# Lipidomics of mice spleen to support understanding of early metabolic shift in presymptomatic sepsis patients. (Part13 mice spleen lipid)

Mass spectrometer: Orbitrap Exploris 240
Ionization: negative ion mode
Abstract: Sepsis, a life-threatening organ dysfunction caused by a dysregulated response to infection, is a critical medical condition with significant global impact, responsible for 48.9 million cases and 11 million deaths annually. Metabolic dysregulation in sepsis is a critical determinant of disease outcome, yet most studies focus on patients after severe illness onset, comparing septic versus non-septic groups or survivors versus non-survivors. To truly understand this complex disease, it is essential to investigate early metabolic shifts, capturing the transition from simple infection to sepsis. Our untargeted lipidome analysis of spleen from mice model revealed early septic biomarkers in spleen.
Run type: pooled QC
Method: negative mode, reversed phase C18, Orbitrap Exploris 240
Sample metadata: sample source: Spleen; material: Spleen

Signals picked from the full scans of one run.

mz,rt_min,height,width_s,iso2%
262.858,1.76,1.1e5,3,-
383.982,1.76,1.1e5,3,-
274.960,1.76,1.1e5,3,-
303.939,1.76,1.1e5,32,-
512.166,1.76,1.0e5,31,-
271.921,1.76,1.0e5,5,-
205.988,1.76,1.0e5,3,-
551.965,1.76,9.6e4,5,74
420.840,1.76,9.5e4,2,-
361.889,1.76,9.3e4,3,-
323.997,1.76,9.0e4,3,-
598.007,1.77,1.6e5,7,-
255.822,1.79,1.8e5,33,-
207.837,1.80,4.1e5,32,-
445.078,1.80,4.0e5,4,21
440.027,1.80,2.1e5,3,19
485.963,1.80,1.5e5,4,-
440.118,1.80,1.5e5,3,42
516.079,1.80,1.2e5,3,-
471.941,1.80,1.2e5,3,102
523.056,1.80,1.1e5,4,28
552.009,1.80,1.1e5,4,-
476.095,1.80,9.9e4,3,-
502.027,1.81,6.7e5,4,20
596.010,1.81,2.3e5,9,-
367.185,1.81,2.2e5,3,-
541.980,1.81,2.2e5,4,47
506.050,1.81,1.4e5,4,48
531.951,1.81,1.1e5,4,73
563.069,1.83,2.9e5,4,31
581.994,1.83,2.0e5,4,58
607.077,1.83,2.0e5,5,33
626.002,1.83,1.6e5,5,64
571.965,1.83,9.9e4,4,88
257.819,1.87,1.9e5,32,-
655.976,1.88,1.6e5,4,-
657.974,1.88,1.1e5,3,-
223.839,1.88,8.9e4,32,-
636.349,1.91,2.0e5,5,-
698.320,1.91,1.4e5,5,-
492.109,1.91,1.1e5,31,-
504.134,1.94,1.0e5,30,-
221.842,1.95,4.6e5,33,-
205.840,1.96,3.7e5,33,-
441.301,1.96,1.2e5,5,-
263.889,1.96,9.0e4,32,-
577.084,1.97,5.6e5,6,27
596.009,1.97,3.5e5,8,55
637.052,1.97,2.2e5,4,37
585.981,1.97,1.9e5,5,-
367.185,1.97,1.8e5,4,-
587.978,1.97,1.5e5,5,-
606.038,1.97,1.2e5,6,26
594.377,1.99,1.2e5,6,-
719.091,2.00,4.6e5,5,35
667.115,2.00,3.4e5,5,43
203.074,2.00,2.4e5,5,-
748.044,2.00,2.3e5,5,32
678.062,2.00,2.3e5,5,-
371.066,2.00,2.1e5,5,-
694.111,2.00,2.0e5,4,-
738.016,2.00,1.9e5,5,84
1185.170,2.00,1.7e5,3,-
665.155,2.00,1.5e5,5,-
232.764,2.00,1.4e5,37,-
705.010,2.00,1.2e5,5,-
230.766,2.00,9.5e4,46,-
720.978,2.00,9.2e4,4,-
255.770,2.00,9.1e4,6,-
241.056,2.01,6.2e5,4,-
683.005,2.01,5.9e5,4,80
701.086,2.01,5.5e5,5,43
695.110,2.01,4.9e5,5,29
658.004,2.01,4.5e5,5,-
625.105,2.01,3.8e5,5,35
730.040,2.01,3.6e5,5,52
623.109,2.01,3.0e5,5,-
548.297,2.01,2.4e5,4,-
1123.193,2.01,1.9e5,3,-
701.969,2.01,1.8e5,3,-
1122.192,2.01,1.6e5,3,-
615.119,2.01,1.6e5,3,-
201.071,2.01,1.5e5,4,-
714.036,2.01,1.5e5,5,64
1183.170,2.01,1.5e5,3,-
666.118,2.01,1.2e5,4,-
635.058,2.01,1.2e5,3,-
489.829,2.01,9.0e4,46,-
668.033,2.03,4.3e5,6,-
224.027,2.03,4.3e5,4,-
225.025,2.03,4.0e5,4,-
297.047,2.03,3.3e5,5,-
693.035,2.03,3.3e5,6,57
561.131,2.03,2.7e5,4,37
608.137,2.03,2.6e5,3,-
607.137,2.03,2.4e5,4,-
693.135,2.03,1.7e5,4,-
706.008,2.03,1.3e5,6,-
762.057,2.03,1.3e5,7,-
704.006,2.03,1.3e5,7,-
